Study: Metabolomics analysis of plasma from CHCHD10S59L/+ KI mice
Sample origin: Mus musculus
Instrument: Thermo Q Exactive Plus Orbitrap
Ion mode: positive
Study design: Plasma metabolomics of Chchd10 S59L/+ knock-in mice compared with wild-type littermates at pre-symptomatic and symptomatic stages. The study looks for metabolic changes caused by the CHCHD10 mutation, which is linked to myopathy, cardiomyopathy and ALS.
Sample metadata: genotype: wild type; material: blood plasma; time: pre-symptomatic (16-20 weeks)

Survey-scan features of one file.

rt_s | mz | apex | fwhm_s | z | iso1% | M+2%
92 | 653.815 | 3.4e5 | 4 | - | - | -
92 | 121.029 | 1.8e6 | 3 | - | - | -
92 | 325.093 | 6.9e5 | 5 | - | - | -
92 | 113.035 | 6.9e5 | 3 | - | - | -
92 | 361.230 | 5.6e5 | 3 | - | - | -
92 | 666.491 | 4.9e5 | 5 | 2 | 65 | -
92 | 209.075 | 4.7e5 | 6 | - | - | -
92 | 615.456 | 4.4e5 | 2 | - | - | -
92 | 231.106 | 3.2e5 | 7 | - | - | -
92 | 579.428 | 3.1e5 | 4 | - | - | -
92 | 245.154 | 2.9e5 | 2 | - | - | -
92 | 360.227 | 9.1e5 | 3 | - | - | -
92 | 356.265 | 7.3e5 | 8 | - | - | -
92 | 557.414 | 5.6e5 | 3 | - | - | -
92 | 717.525 | 5.4e5 | 4 | 2 | 61 | -
92 | 338.217 | 4.8e5 | 9 | - | - | -
92 | 83.050 | 3.4e5 | 14 | - | - | -
92 | 320.234 | 3.1e5 | 9 | - | - | -
92 | 238.100 | 2.9e5 | 9 | - | - | -
92 | 184.047 | 2.8e5 | 17 | - | - | -
92 | 199.149 | 2.8e5 | 2 | - | - | -
93 | 83.086 | 1.1e6 | 5 | - | - | -
93 | 120.081 | 9.0e5 | 5 | - | - | -
93 | 196.061 | 5.0e5 | 3 | - | - | -
93 | 192.048 | 4.6e5 | 6 | - | - | -
93 | 384.250 | 3.4e5 | 9 | - | - | -
93 | 325.409 | 3.2e5 | 2 | - | - | -
93 | 234.098 | 3.1e5 | 20 | - | - | -
93 | 143.086 | 2.9e5 | 2 | - | - | -
93 | 775.568 | 5.5e5 | 5 | - | - | -
93 | 72.045 | 4.4e5 | 8 | - | - | -
93 | 150.092 | 3.5e5 | 11 | - | - | -
93 | 300.237 | 3.2e5 | 10 | - | - | -
93 | 546.311 | 5.7e5 | 4 | - | - | -
93 | 688.505 | 4.1e5 | 7 | 2 | 85 | -
93 | 377.206 | 3.5e5 | 9 | - | - | -
93 | 576.426 | 3.3e5 | 6 | - | - | -
93 | 314.243 | 2.8e5 | 10 | - | - | -
94 | 659.483 | 4.5e5 | 6 | 2 | 82 | -
94 | 132.066 | 4.1e5 | 62 | - | - | -
94 | 256.155 | 3.4e5 | 6 | - | - | -
94 | 366.276 | 2.8e5 | 4 | - | - | -
94 | 178.123 | 2.8e5 | 3 | - | - | -
94 | 239.149 | 2.7e5 | 20 | - | - | -
94 | 172.097 | 6.1e5 | 6 | - | - | -
94 | 574.418 | 4.5e5 | 9 | - | - | -
94 | 798.084 | 4.4e5 | 6 | - | - | -
94 | 204.058 | 3.1e5 | 7 | - | - | -
94 | 207.123 | 3.0e5 | 3 | - | - | -
94 | 155.071 | 2.7e5 | 4 | - | - | -
94 | 177.047 | 6.0e5 | 7 | - | - | -
94 | 130.967 | 5.9e5 | 6 | - | - | -
94 | 385.271 | 4.7e5 | 12 | - | - | -
94 | 154.087 | 3.8e5 | 7 | - | - | -
94 | 387.250 | 3.6e5 | 9 | - | - | -
94 | 349.177 | 3.3e5 | 5 | - | - | -
94 | 374.209 | 3.1e5 | 3 | - | - | -
94 | 184.986 | 6.0e5 | 18 | - | - | -
94 | 207.039 | 5.9e5 | 7 | - | - | -
94 | 281.197 | 4.7e5 | 6 | - | - | -
94 | 739.539 | 4.6e5 | 6 | - | - | -
94 | 233.983 | 4.2e5 | 5 | - | - | -
94 | 630.463 | 3.2e5 | 7 | - | - | -
95 | 106.087 | 1.8e6 | 57 | - | - | -
95 | 169.978 | 1.5e6 | 7 | - | - | -
95 | 113.964 | 1.1e6 | 7 | - | - | -
95 | 128.951 | 8.8e5 | 7 | - | - | -
95 | 139.988 | 7.2e5 | 16 | - | - | -
95 | 127.051 | 5.4e5 | 6 | - | - | -
95 | 167.071 | 4.2e5 | 6 | - | - | -
95 | 141.984 | 3.3e5 | 8 | - | - | -
95 | 111.985 | 3.1e5 | 3 | - | - | -
95 | 395.255 | 2.9e5 | 11 | - | - | -
95 | 171.993 | 2.6e5 | 5 | - | - | -
95 | 154.991 | 6.3e5 | 7 | - | - | -
95 | 251.103 | 6.0e5 | 3 | - | - | -
95 | 301.177 | 4.0e5 | 4 | - | - | -
95 | 596.108 | 3.9e5 | 4 | - | - | -
95 | 826.602 | 3.6e5 | 3 | - | - | -
95 | 261.124 | 3.5e5 | 8 | - | - | -
95 | 301.213 | 2.0e6 | 4 | 1 | 17 | -
95 | 156.041 | 1.0e6 | 5 | - | - | -
95 | 188.067 | 9.3e5 | 5 | - | - | -
95 | 384.260 | 5.1e5 | 5 | - | - | -
95 | 76.040 | 4.8e5 | 5 | - | - | -
95 | 490.819 | 4.6e5 | 11 | - | - | -
95 | 769.062 | 4.5e5 | 4 | - | - | -
95 | 238.108 | 4.3e5 | 3 | - | - | -
95 | 347.195 | 4.3e5 | 7 | - | - | -
95 | 344.263 | 3.2e5 | 10 | - | - | -
95 | 72.082 | 3.0e5 | 7 | - | - | -
95 | 163.076 | 2.9e5 | 4 | - | - | -
95 | 206.045 | 2.8e5 | 7 | - | - | -
95 | 160.097 | 1.6e6 | 5 | - | - | -
95 | 184.097 | 1.3e6 | 4 | - | - | -
95 | 202.108 | 1.1e6 | 4 | - | - | -
95 | 223.989 | 7.8e5 | 17 | - | - | -
95 | 319.200 | 6.0e5 | 6 | - | - | -
95 | 383.266 | 4.4e5 | 6 | - | - | -
95 | 275.009 | 3.9e5 | 5 | - | - | -
95 | 236.138 | 3.3e5 | 5 | - | - | -
95 | 601.441 | 3.2e5 | 6 | - | - | -
95 | 85.066 | 3.0e5 | 6 | - | - | -
96 | 409.190 | 4.8e5 | 3 | - | - | -
96 | 159.970 | 4.4e5 | 16 | - | - | -
96 | 397.282 | 3.7e5 | 10 | - | - | -
96 | 181.061 | 3.7e5 | 3 | - | - | -
96 | 234.186 | 3.4e5 | 9 | - | - | -
96 | 740.041 | 3.1e5 | 5 | - | - | -
96 | 238.064 | 3.0e5 | 7 | - | - | -
96 | 310.222 | 1.5e6 | 10 | - | - | -
96 | 97.065 | 9.6e5 | 7 | - | - | -
96 | 768.561 | 4.0e5 | 7 | - | - | -
96 | 242.100 | 3.8e5 | 2 | - | - | -
96 | 389.138 | 3.5e5 | 13 | - | - | -
96 | 532.332 | 6.9e5 | 3 | 1 | 31 | -
96 | 516.376 | 5.5e5 | 7 | - | - | -
96 | 262.181 | 5.0e5 | 10 | - | - | -
96 | 797.581 | 4.7e5 | 4 | - | - | -
96 | 230.151 | 4.5e5 | 7 | - | - | -
96 | 186.981 | 2.6e5 | 6 | - | - | -
97 | 260.150 | 1.1e6 | 4 | - | - | -
97 | 129.091 | 7.8e5 | 5 | - | - | -
97 | 67.055 | 7.7e5 | 10 | - | - | -
97 | 238.144 | 4.8e5 | 7 | - | - | -
97 | 239.140 | 3.7e5 | 5 | - | - | -
97 | 189.092 | 3.4e5 | 4 | - | - | -
97 | 649.479 | 3.3e5 | 3 | - | - | -
97 | 349.144 | 3.3e5 | 8 | - | - | -
97 | 170.082 | 3.0e5 | 9 | - | - | -
97 | 270.171 | 2.8e5 | 8 | - | - | -
97 | 374.200 | 1.4e6 | 7 | - | - | -
97 | 384.287 | 1.3e6 | 6 | - | - | -
97 | 342.276 | 8.9e5 | 7 | - | - | -
97 | 224.129 | 7.3e5 | 4 | - | - | -
97 | 280.192 | 5.4e5 | 8 | - | - | -
97 | 285.218 | 3.5e5 | 7 | - | - | -
97 | 295.109 | 3.1e5 | 6 | - | - | -
97 | 492.381 | 3.1e5 | 10 | - | - | -
97 | 138.092 | 2.9e5 | 7 | - | - | -
97 | 152.071 | 2.8e5 | 21 | - | - | -
97 | 629.797 | 2.7e5 | 4 | 3 | 89 | -
97 | 337.213 | 1.9e6 | 9 | - | - | -
97 | 128.107 | 1.3e6 | 5 | - | - | -
97 | 314.216 | 8.7e5 | 7 | - | - | -
97 | 125.016 | 6.9e5 | 12 | - | - | -
97 | 383.255 | 6.6e5 | 10 | - | - | -
97 | 267.135 | 6.6e5 | 3 | - | - | -
97 | 309.192 | 5.9e5 | 4 | - | - | -
97 | 460.355 | 5.0e5 | 9 | - | - | -
97 | 225.113 | 4.5e5 | 3 | - | - | -
97 | 245.154 | 3.8e5 | 6 | - | - | -
97 | 223.155 | 2.7e5 | 6 | - | - | -
97 | 312.218 | 2.7e5 | 6 | - | - | -
97 | 376.198 | 5.5e5 | 7 | - | - | -
97 | 207.102 | 3.4e5 | 4 | - | - | -
97 | 610.784 | 3.0e5 | 5 | - | - | -
97 | 591.102 | 2.9e5 | 2 | - | - | -
98 | 97.040 | 5.7e5 | 5 | - | - | -
98 | 315.265 | 5.9e5 | 7 | - | - | -
98 | 375.204 | 3.8e5 | 5 | - | - | -
98 | 260.202 | 3.4e5 | 5 | - | - | -
98 | 571.755 | 2.8e5 | 5 | - | - | -
98 | 278.176 | 3.8e5 | 7 | - | - | -
98 | 233.166 | 2.8e5 | 7 | - | - | -
98 | 225.088 | 4.6e5 | 8 | - | - | -
99 | 226.081 | 1.1e6 | 10 | - | - | -
99 | 251.150 | 5.8e5 | 4 | - | - | -
99 | 379.222 | 1.3e6 | 5 | 1 | 24 | -
99 | 458.334 | 5.6e5 | 9 | - | - | -
99 | 233.186 | 4.1e5 | 3 | - | - | -
99 | 500.347 | 3.9e5 | 5 | - | - | -
99 | 217.192 | 3.9e5 | 7 | - | - | -
99 | 200.165 | 3.8e5 | 17 | - | - | -
99 | 339.265 | 2.9e5 | 7 | - | - | -
99 | 340.213 | 1.1e6 | 8 | - | - | -
99 | 351.227 | 6.5e5 | 6 | - | - | -
99 | 308.187 | 5.8e5 | 9 | - | - | -
99 | 370.271 | 4.8e5 | 7 | - | - | -
99 | 379.201 | 4.0e5 | 2 | - | - | -
99 | 319.185 | 3.8e5 | 2 | - | - | -
99 | 610.450 | 2.9e5 | 5 | - | - | -
99 | 136.084 | 2.8e5 | 6 | - | - | -
99 | 240.160 | 1.5e6 | 3 | - | - | -
99 | 152.107 | 1.4e6 | 6 | - | - | -
99 | 166.123 | 5.6e5 | 5 | - | - | -
99 | 436.282 | 4.1e5 | 7 | - | - | -
99 | 450.298 | 3.5e5 | 10 | - | - | -
99 | 127.112 | 3.4e5 | 6 | - | - | -
99 | 267.181 | 3.1e5 | 8 | - | - | -
99 | 296.187 | 3.0e5 | 7 | - | - | -
99 | 438.298 | 2.8e5 | 9 | - | - | -
100 | 207.058 | 1.1e6 | 12 | - | - | -
100 | 167.107 | 5.1e5 | 9 | - | - | -
100 | 147.064 | 4.2e5 | 4 | - | - | -
100 | 283.202 | 1.4e6 | 8 | 1 | 17 | -
100 | 402.298 | 1.1e6 | 5 | - | - | -
100 | 237.160 | 5.3e5 | 7 | - | - | -
100 | 139.112 | 4.9e5 | 6 | - | - | -
100 | 467.369 | 3.3e5 | 7 | - | - | -
100 | 663.820 | 2.9e5 | 3 | 3 | 96 | -
100 | 174.059 | 2.8e5 | 10 | - | - | -
100 | 156.139 | 8.5e5 | 5 | - | - | -
100 | 138.128 | 7.4e5 | 5 | - | - | -
100 | 227.212 | 7.0e5 | 7 | - | - | -
100 | 192.069 | 6.9e5 | 5 | - | - | -
100 | 172.957 | 6.3e5 | 3 | - | - | -
100 | 131.930 | 2.8e5 | 3 | - | - | -
101 | 271.170 | 5.0e5 | 5 | - | - | -
101 | 270.218 | 4.9e5 | 7 | - | - | -
101 | 373.235 | 4.8e5 | 8 | - | - | -
101 | 374.303 | 4.2e5 | 6 | - | - | -
101 | 289.101 | 4.1e5 | 6 | - | - | -
101 | 182.129 | 3.7e5 | 5 | - | - | -
101 | 500.306 | 2.9e5 | 5 | - | - | -
101 | 468.381 | 2.0e6 | 10 | 1 | 32 | -
101 | 289.181 | 1.4e6 | 6 | 1 | 24 | -
101 | 255.171 | 1.0e6 | 11 | 1 | 19 | -
101 | 200.140 | 9.9e5 | 4 | - | - | -
101 | 142.159 | 9.6e5 | 10 | - | - | -
101 | 367.271 | 9.0e5 | 5 | - | - | -
101 | 359.255 | 7.7e5 | 7 | - | - | -
101 | 140.107 | 5.8e5 | 7 | - | - | -
101 | 358.271 | 5.8e5 | 6 | - | - | -
101 | 399.298 | 3.5e5 | 4 | - | - | -
101 | 790.574 | 3.0e5 | 6 | - | - | -
101 | 532.376 | 3.0e5 | 5 | - | - | -
101 | 183.113 | 2.8e5 | 5 | - | - | -
101 | 644.472 | 2.8e5 | 5 | - | - | -
101 | 526.350 | 2.7e5 | 6 | - | - | -
101 | 343.224 | 1.8e6 | 9 | 1 | 24 | -
101 | 305.223 | 1.7e6 | 7 | 1 | 28 | -
101 | 157.134 | 1.2e6 | 6 | - | - | -
101 | 311.198 | 1.1e6 | 4 | - | - | -
101 | 185.165 | 1.0e6 | 5 | - | - | -
101 | 261.186 | 5.3e5 | 6 | - | - | -
101 | 492.345 | 5.2e5 | 10 | - | - | -
101 | 281.187 | 4.3e5 | 6 | - | - | -
101 | 209.055 | 4.1e5 | 9 | - | - | -
101 | 147.081 | 3.8e5 | 3 | - | - | -
101 | 464.285 | 3.8e5 | 6 | - | - | -
101 | 359.245 | 3.6e5 | 9 | - | - | -
101 | 381.239 | 3.2e5 | 8 | - | - | -
101 | 625.125 | 2.9e5 | 4 | - | - | -
101 | 761.553 | 2.7e5 | 5 | 2 | 86 | -
101 | 321.218 | 1.5e6 | 11 | 1 | 25 | -
101 | 324.229 | 1.1e6 | 7 | - | - | -
101 | 466.366 | 9.3e5 | 7 | - | - | -
101 | 225.160 | 4.8e5 | 11 | - | - | -
101 | 510.355 | 4.7e5 | 7 | - | - | -
101 | 269.187 | 4.4e5 | 4 | - | - | -
101 | 299.197 | 4.1e5 | 6 | - | - | -
101 | 307.203 | 4.1e5 | 9 | - | - | -
101 | 309.182 | 3.7e5 | 6 | - | - | -
101 | 504.381 | 3.6e5 | 7 | - | - | -
101 | 240.171 | 3.3e5 | 4 | - | - | -
101 | 534.391 | 3.0e5 | 5 | - | - | -
102 | 88.076 | 1.4e6 | 30 | - | - | -
102 | 315.229 | 1.1e6 | 5 | - | - | -
102 | 484.376 | 9.5e5 | 6 | 1 | 28 | -
102 | 210.113 | 8.1e5 | 4 | - | - | -
102 | 288.196 | 6.7e5 | 7 | - | - | -
102 | 400.292 | 6.1e5 | 6 | - | - | -
102 | 247.108 | 5.8e5 | 4 | - | - | -
102 | 353.208 | 5.3e5 | 7 | - | - | -
102 | 379.215 | 4.8e5 | 3 | - | - | -
102 | 115.039 | 4.1e5 | 3 | - | - | -
102 | 520.376 | 3.5e5 | 7 | - | - | -
102 | 364.224 | 3.2e5 | 4 | - | - | -
102 | 252.160 | 1.7e6 | 3 | 1 | 12 | -
102 | 228.124 | 1.3e6 | 4 | - | - | -
102 | 341.209 | 7.4e5 | 7 | - | - | -
102 | 133.050 | 5.5e5 | 3 | - | - | -
102 | 175.087 | 5.0e5 | 6 | - | - | -
102 | 129.066 | 4.3e5 | 4 | - | - | -
102 | 644.806 | 4.1e5 | 1 | - | - | -
102 | 267.060 | 3.6e5 | 2 | - | - | -
102 | 605.777 | 3.5e5 | 5 | 3 | 66 | -
102 | 96.045 | 3.2e5 | 5 | - | - | -
102 | 450.334 | 3.0e5 | 7 | - | - | -
102 | 326.197 | 2.9e5 | 7 | - | - | -
102 | 73.029 | 2.8e5 | 25 | - | - | -
102 | 482.360 | 7.9e5 | 6 | 1 | 34 | -
102 | 96.009 | 7.2e5 | 3 | - | - | -
102 | 76.040 | 5.9e5 | 3 | - | - | -
102 | 114.056 | 5.3e5 | 6 | - | - | -
102 | 154.061 | 3.0e5 | 4 | - | - | -
102 | 215.140 | 3.0e5 | 6 | - | - | -
102 | 97.029 | 4.0e5 | 3 | - | - | -
102 | 246.134 | 3.6e5 | 5 | - | - | -
102 | 114.032 | 2.6e5 | 2 | - | - | -
103 | 351.193 | 6.7e5 | 4 | - | - | -
103 | 243.102 | 5.0e5 | 4 | - | - | -
103 | 449.110 | 4.0e5 | 5 | - | - | -
103 | 625.460 | 3.0e5 | 7 | - | - | -
103 | 424.318 | 2.9e5 | 5 | - | - | -
103 | 147.077 | 2.8e5 | 5 | - | - | -
103 | 215.176 | 1.4e6 | 5 | - | - | -
103 | 494.360 | 1.2e6 | 6 | 1 | 33 | -
103 | 124.053 | 9.9e5 | 4 | - | - | -
103 | 476.350 | 3.4e5 | 5 | - | - | -
103 | 240.124 | 2.9e5 | 11 | - | - | -
103 | 107.050 | 2.9e5 | 13 | - | - | -
103 | 111.056 | 2.8e5 | 10 | - | - | -
103 | 225.124 | 2.8e5 | 5 | - | - | -
103 | 151.006 | 6.6e5 | 6 | - | - | -
103 | 125.060 | 3.7e5 | 6 | - | - | -
103 | 165.091 | 3.4e5 | 5 | - | - | -
103 | 136.062 | 1.1e6 | 5 | - | - | -
103 | 149.101 | 7.4e5 | 32 | - | - | -
103 | 80.050 | 4.8e5 | 5 | - | - | -
103 | 204.124 | 4.1e5 | 5 | - | - | -
103 | 244.155 | 2.9e5 | 6 | - | - | -
104 | 102.056 | 5.1e5 | 5 | - | - | -
104 | 548.371 | 2.9e5 | 4 | - | - | -
104 | 298.098 | 1.6e6 | 5 | 1 | 11 | -
104 | 199.144 | 8.6e5 | 6 | - | - | -
104 | 282.084 | 8.5e5 | 5 | - | - | -
104 | 223.145 | 5.3e5 | 5 | - | - | -
104 | 390.195 | 5.1e5 | 5 | - | - | -
104 | 291.208 | 4.5e5 | 6 | - | - | -
104 | 440.350 | 3.5e5 | 4 | - | - | -
104 | 182.118 | 3.2e5 | 6 | - | - | -
104 | 206.118 | 2.9e5 | 13 | - | - | -
104 | 103.055 | 2.7e5 | 4 | - | - | -
104 | 299.111 | 5.1e5 | 4 | - | - | -
105 | 390.232 | 5.9e5 | 4 | 1 | 26 | -
105 | 274.148 | 5.0e5 | 5 | - | - | -
105 | 120.102 | 3.5e5 | 31 | - | - | -
105 | 297.145 | 3.1e5 | 6 | - | - | -
105 | 115.087 | 8.7e5 | 5 | - | - | -
105 | 209.118 | 3.6e5 | 22 | - | - | -
105 | 116.046 | 1.5e6 | 4 | - | - | -
105 | 138.092 | 7.7e5 | 5 | - | - | -
105 | 168.102 | 7.0e5 | 4 | - | - | -
105 | 151.076 | 5.8e5 | 4 | - | - | -
105 | 121.065 | 5.1e5 | 5 | - | - | -
105 | 95.050 | 3.6e5 | 5 | - | - | -
105 | 368.127 | 2.8e5 | 6 | - | - | -
106 | 259.108 | 1.3e6 | 4 | 1 | 19 | -
106 | 447.094 | 5.9e5 | 6 | 1 | 24 | -
106 | 502.360 | 2.7e5 | 6 | - | - | -
106 | 319.170 | 2.9e5 | 3 | - | - | -
106 | 111.081 | 1.3e6 | 6 | - | - | -
106 | 142.087 | 9.4e5 | 5 | - | - | -
106 | 480.345 | 3.4e5 | 14 | - | - | -
107 | 151.097 | 1.6e6 | 4 | - | - | -
107 | 210.161 | 3.0e5 | 5 | - | - | -
107 | 89.060 | 3.2e5 | 4 | - | - | -
108 | 157.086 | 2.0e6 | 5 | - | - | -
108 | 187.145 | 1.9e6 | 5 | - | - | -
108 | 199.181 | 1.4e6 | 13 | - | - | -
108 | 242.187 | 6.5e5 | 12 | 1 | 15 | -
108 | 485.291 | 4.7e5 | 1 | 1 | 36 | -
108 | 124.113 | 4.6e5 | 5 | - | - | -
108 | 98.069 | 3.4e5 | 5 | - | - | -
108 | 100.076 | 1.1e6 | 5 | - | - | -
109 | 468.345 | 4.0e5 | 7 | 1 | 31 | -
109 | 285.084 | 4.0e5 | 4 | - | - | -
109 | 195.113 | 3.0e5 | 5 | - | - | -
109 | 815.579 | 2.1e6 | 5 | 1 | 54 | 19
109 | 126.055 | 3.1e5 | 5 | - | - | -
109 | 279.135 | 3.3e5 | 3 | - | - | -
109 | 273.145 | 3.1e5 | 6 | - | - | -
109 | 266.114 | 2.7e5 | 2 | - | - | -
110 | 263.122 | 6.2e5 | 7 | 1 | 16 | -
110 | 442.061 | 5.9e5 | 7 | - | - | -
110 | 717.064 | 5.8e5 | 8 | - | - | -
111 | 340.048 | 2.0e6 | 8 | - | - | -
111 | 446.055 | 1.9e6 | 7 | - | - | -
111 | 444.058 | 1.7e6 | 8 | - | - | -
111 | 713.070 | 1.3e6 | 8 | 1 | 14 | 79
111 | 711.073 | 1.1e6 | 8 | - | - | -
111 | 499.058 | 1.1e6 | 8 | - | - | -
111 | 501.055 | 8.8e5 | 8 | - | - | -
111 | 497.061 | 8.7e5 | 7 | - | - | -
111 | 285.048 | 7.1e5 | 8 | - | - | -
111 | 393.052 | 6.4e5 | 8 | - | - | -
111 | 709.076 | 5.1e5 | 7 | - | - | -
111 | 283.051 | 4.6e5 | 8 | - | - | -
111 | 395.049 | 3.7e5 | 7 | - | - | -
111 | 495.064 | 3.3e5 | 6 | - | - | -
111 | 177.044 | 1.2e6 | 7 | - | - | -
112 | 448.052 | 1.2e6 | 8 | - | - | -
112 | 179.041 | 1.0e6 | 8 | - | - | -
112 | 342.045 | 8.2e5 | 8 | - | - | -
112 | 450.049 | 5.1e5 | 7 | - | - | -
112 | 503.053 | 3.9e5 | 7 | - | - | -
112 | 813.527 | 3.3e5 | 6 | - | - | -
112 | 829.558 | 2.9e5 | 5 | - | - | -
113 | 760.520 | 1.9e6 | 6 | - | - | -
113 | 389.058 | 3.4e5 | 8 | - | - | -
113 | 150.128 | 4.8e5 | 14 | - | - | -
113 | 287.045 | 4.5e5 | 9 | - | - | -
113 | 181.038 | 3.2e5 | 8 | - | - | -
113 | 336.054 | 1.3e6 | 8 | - | - | -
113 | 391.055 | 7.2e5 | 7 | - | - | -
113 | 485.291 | 4.5e5 | 1 | - | - | -
113 | 547.522 | 3.2e5 | 5 | - | - | -
114 | 761.523 | 5.7e5 | 5 | - | - | -
